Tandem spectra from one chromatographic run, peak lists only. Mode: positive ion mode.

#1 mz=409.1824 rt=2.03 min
    [89.0610,0.5]
    [106.0301,0.5]
    [114.0917,1.8]
    [120.0823,0.5]
    [124.0395,0.8]
    [233.0732,0.5]
    [268.0851,0.7]
    [277.1002,0.5]
    [278.1646,0.8]
    [350.1863,1.9]
    [351.1880,0.9]
    [391.1955,1.1]
    [409.1833,100.0]

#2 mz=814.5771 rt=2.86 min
    [114.0916,2.0]
    [228.1596,0.5]
    [814.5770,100.0]

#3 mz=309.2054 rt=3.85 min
    [81.0704,72.9]
    [93.0704,72.2]
    [95.0860,100.0]
    [99.0445,83.9]
    [99.0808,56.6]
    [107.0859,72.2]
    [109.0650,55.2]
    [109.1015,69.1]
    [119.0857,75.9]
    [121.1015,64.9]
    [123.0806,66.2]
    [125.0963,81.4]
    [127.1120,55.5]
    [133.1013,56.4]
    [135.0805,53.4]
    [137.0960,56.8]
    [149.0961,55.4]
    [151.1118,64.1]
    [163.1119,47.1]
    [273.1891,59.8]
    [291.2000,92.9]
    [293.2150,47.2]

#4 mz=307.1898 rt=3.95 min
    [81.0705,56.7]
    [93.0704,45.7]
    [95.0859,56.1]
    [99.0445,81.6]
    [99.0807,39.1]
    [105.0704,35.7]
    [107.0859,51.7]
    [109.0653,44.5]
    [109.1015,44.4]
    [114.0917,36.0]
    [119.0859,32.0]
    [123.0807,48.3]
    [125.0963,39.5]
    [133.1030,32.4]
    [135.0806,33.3]
    [149.0961,33.8]
    [161.0959,33.6]
    [248.1642,75.0]
    [273.1891,32.7]
    [289.1840,42.6]
    [291.1999,62.6]
    [307.1935,100.0]

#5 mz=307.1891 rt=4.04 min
    [81.0704,72.3]
    [83.0869,48.5]
    [93.0704,56.5]
    [95.0496,53.4]
    [95.0860,77.1]
    [97.0662,45.4]
    [99.0445,64.8]
    [105.0703,49.0]
    [107.0495,50.2]
    [107.0858,68.0]
    [109.0663,47.3]
    [109.1027,58.0]
    [114.0917,53.0]
    [119.0872,58.9]
    [121.0651,49.9]
    [121.1028,49.1]
    [123.0806,60.7]
    [133.1030,46.6]
    [149.0963,46.4]
    [273.1892,50.2]
    [289.1790,100.0]
    [291.2019,85.4]

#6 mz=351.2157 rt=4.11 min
    [81.0705,11.5]
    [83.0861,7.6]
    [89.0603,7.9]
    [93.0704,8.7]
    [95.0860,14.3]
    [99.0443,7.7]
    [99.0810,6.1]
    [105.0713,6.5]
    [107.0859,11.5]
    [109.0651,6.9]
    [109.1016,8.6]
    [114.0916,11.4]
    [119.0856,6.9]
    [121.1013,9.4]
    [123.0805,7.5]
    [125.0963,9.2]
    [133.1009,7.3]
    [145.1013,6.4]
    [147.1164,6.5]
    [151.1134,6.0]
    [333.2113,8.1]
    [351.2142,100.0]

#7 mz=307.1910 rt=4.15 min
    [81.0705,32.2]
    [83.0862,19.2]
    [93.0704,30.8]
    [95.0495,19.3]
    [95.0860,43.3]
    [99.0445,32.1]
    [105.0702,18.7]
    [107.0857,28.1]
    [109.0651,20.2]
    [109.1016,26.5]
    [119.0859,20.2]
    [121.0650,21.3]
    [121.1014,21.0]
    [123.0806,21.1]
    [133.1013,19.8]
    [191.1069,19.2]
    [193.1251,20.0]
    [273.1884,22.3]
    [289.1793,47.1]
    [290.1819,18.1]
    [291.1996,45.7]
    [307.1873,100.0]

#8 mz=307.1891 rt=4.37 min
    [81.0705,26.5]
    [93.0703,23.7]
    [95.0860,31.9]
    [99.0809,20.0]
    [105.0702,18.5]
    [107.0496,17.8]
    [107.0859,19.6]
    [109.0651,16.3]
    [109.1014,21.7]
    [119.0857,24.3]
    [121.0649,28.4]
    [121.1014,19.0]
    [123.0806,18.4]
    [133.0646,15.1]
    [133.1013,16.2]
    [135.0804,18.5]
    [149.0961,14.9]
    [161.0964,15.2]
    [273.1892,18.4]
    [289.1838,26.2]
    [291.2000,37.7]
    [307.1880,100.0]

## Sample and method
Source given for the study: environmental samples
Acquired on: Q Exactive
Study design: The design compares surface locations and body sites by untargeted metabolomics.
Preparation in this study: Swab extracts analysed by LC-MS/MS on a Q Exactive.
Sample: material: car surface swab
Project: MS Human habitat Group 3
